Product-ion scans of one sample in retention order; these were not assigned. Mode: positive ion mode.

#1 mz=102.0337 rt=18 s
strong (>30%): 79.0180 88.0231
weak (<5%): 84.0150 97.0284

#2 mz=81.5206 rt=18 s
strong (>30%): 76.5153 79.0180
weak (<5%): 77.0172 78.5118

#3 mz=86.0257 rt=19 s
strong (>30%): 79.0180
medium (5-30%): 75.0099 84.0151
weak (<5%): 77.0129

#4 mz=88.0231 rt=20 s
strong (>30%): 79.0180 88.0231
medium (5-30%): 77.0129
weak (<5%): 77.0172 81.0144 85.0229

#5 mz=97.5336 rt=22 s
strong (>30%): 79.0180 88.0231
weak (<5%): 80.0132 82.0526 86.0258 92.9861 95.0310

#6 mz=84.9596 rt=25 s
strong (>30%): 84.9597
medium (5-30%): 85.0589
weak (<5%): 85.0284 85.0476

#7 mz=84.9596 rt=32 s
strong (>30%): 84.9598
medium (5-30%): 85.0397 85.0475 85.0589 85.0648 85.0762
weak (<5%): 85.0285

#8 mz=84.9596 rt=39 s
strong (>30%): 84.9597
medium (5-30%): 85.0285 85.0397 85.0472 85.0589 85.0648 85.0760
weak (<5%): 85.0841

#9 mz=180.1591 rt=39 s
strong (>30%): 84.9598

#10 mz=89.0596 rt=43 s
strong (>30%): 87.0041 89.0597

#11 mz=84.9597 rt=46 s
strong (>30%): 84.9597
medium (5-30%): 85.0283 85.0397 85.0473 85.0590 85.0647 85.0759
weak (<5%): 85.0839

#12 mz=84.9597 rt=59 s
strong (>30%): 84.9597
medium (5-30%): 85.0286 85.0396 85.0471 85.0649 85.0763
weak (<5%): 85.0592

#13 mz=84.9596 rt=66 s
strong (>30%): 84.9598
weak (<5%): 81.0428

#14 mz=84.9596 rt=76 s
strong (>30%): 84.9597
medium (5-30%): 85.0398 85.0473 85.0649 85.0761
weak (<5%): 85.0284 85.0592 85.0841

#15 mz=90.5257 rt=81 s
strong (>30%): 79.0180 88.0232

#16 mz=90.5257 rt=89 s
strong (>30%): 79.0181 88.0232

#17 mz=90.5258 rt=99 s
strong (>30%): 79.0180 88.0231

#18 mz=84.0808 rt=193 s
strong (>30%): 84.0444
medium (5-30%): 84.0552 84.0807

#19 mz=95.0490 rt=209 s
strong (>30%): 95.0491
weak (<5%): 77.9556 78.0343

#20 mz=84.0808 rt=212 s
strong (>30%): 84.0809
medium (5-30%): 80.3284

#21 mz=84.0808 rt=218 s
strong (>30%): 84.0445 84.0809
medium (5-30%): 84.0558

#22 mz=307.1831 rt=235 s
strong (>30%): 113.0596 114.0630 115.0640
medium (5-30%): 116.0672
weak (<5%): 307.1870

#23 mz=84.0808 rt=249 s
strong (>30%): 84.0809
medium (5-30%): 80.9702

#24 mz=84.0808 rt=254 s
strong (>30%): 84.0446 84.0809
medium (5-30%): 84.0558

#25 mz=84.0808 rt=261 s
strong (>30%): 84.0444 84.0808
medium (5-30%): 84.0557
weak (<5%): 83.0642

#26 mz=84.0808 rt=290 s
strong (>30%): 84.0809
medium (5-30%): 81.9160

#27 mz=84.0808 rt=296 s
strong (>30%): 84.0444 84.0809
medium (5-30%): 84.0557

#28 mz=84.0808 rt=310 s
strong (>30%): 84.0807
medium (5-30%): 82.0328

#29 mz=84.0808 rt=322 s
strong (>30%): 84.0808
medium (5-30%): 77.0997

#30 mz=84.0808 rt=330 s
strong (>30%): 84.0808
medium (5-30%): 77.7277

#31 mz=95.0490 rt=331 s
strong (>30%): 95.0491
weak (<5%): 78.0341

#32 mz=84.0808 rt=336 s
strong (>30%): 84.0445 84.0808
medium (5-30%): 84.0557

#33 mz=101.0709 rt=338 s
strong (>30%): 101.0710
weak (<5%): 78.6086

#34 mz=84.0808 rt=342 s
strong (>30%): 84.0807
medium (5-30%): 80.9282

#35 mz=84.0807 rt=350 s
strong (>30%): 84.0445 84.0809
medium (5-30%): 84.0557

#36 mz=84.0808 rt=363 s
strong (>30%): 84.0808
medium (5-30%): 76.3229

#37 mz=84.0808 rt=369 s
strong (>30%): 84.0809
medium (5-30%): 78.0843

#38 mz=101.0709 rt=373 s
strong (>30%): 101.0710
weak (<5%): 92.0036

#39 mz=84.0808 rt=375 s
strong (>30%): 84.0445 84.0809
medium (5-30%): 84.0557

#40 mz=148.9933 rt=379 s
strong (>30%): 105.0335
medium (5-30%): 80.9480
weak (<5%): 77.9269

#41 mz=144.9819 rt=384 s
strong (>30%): 121.9661
medium (5-30%): 100.1120 103.9554 144.9820
weak (<5%): 100.0756

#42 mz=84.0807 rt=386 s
strong (>30%): 84.0445 84.0557 84.0809

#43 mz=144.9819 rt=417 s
strong (>30%): 121.9660
medium (5-30%): 100.1120 103.9554 144.9819
weak (<5%): 80.9398

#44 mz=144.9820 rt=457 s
strong (>30%): 121.9661
medium (5-30%): 100.1120 103.9554 144.9820

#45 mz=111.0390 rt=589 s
strong (>30%): 87.0040 88.0041 97.0094
medium (5-30%): 79.0180 90.9477 96.0092 99.0133 106.0146
weak (<5%): 77.9988 78.9988 83.0603 90.0072 91.9482 93.0444 94.0288 100.0114 108.9582

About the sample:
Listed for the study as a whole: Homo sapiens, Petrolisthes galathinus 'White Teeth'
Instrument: Q Exactive
Preparation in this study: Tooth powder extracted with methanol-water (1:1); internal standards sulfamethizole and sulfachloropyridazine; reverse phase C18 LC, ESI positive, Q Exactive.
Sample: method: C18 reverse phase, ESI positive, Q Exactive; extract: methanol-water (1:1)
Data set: phase2 1000 teeth
MassIVE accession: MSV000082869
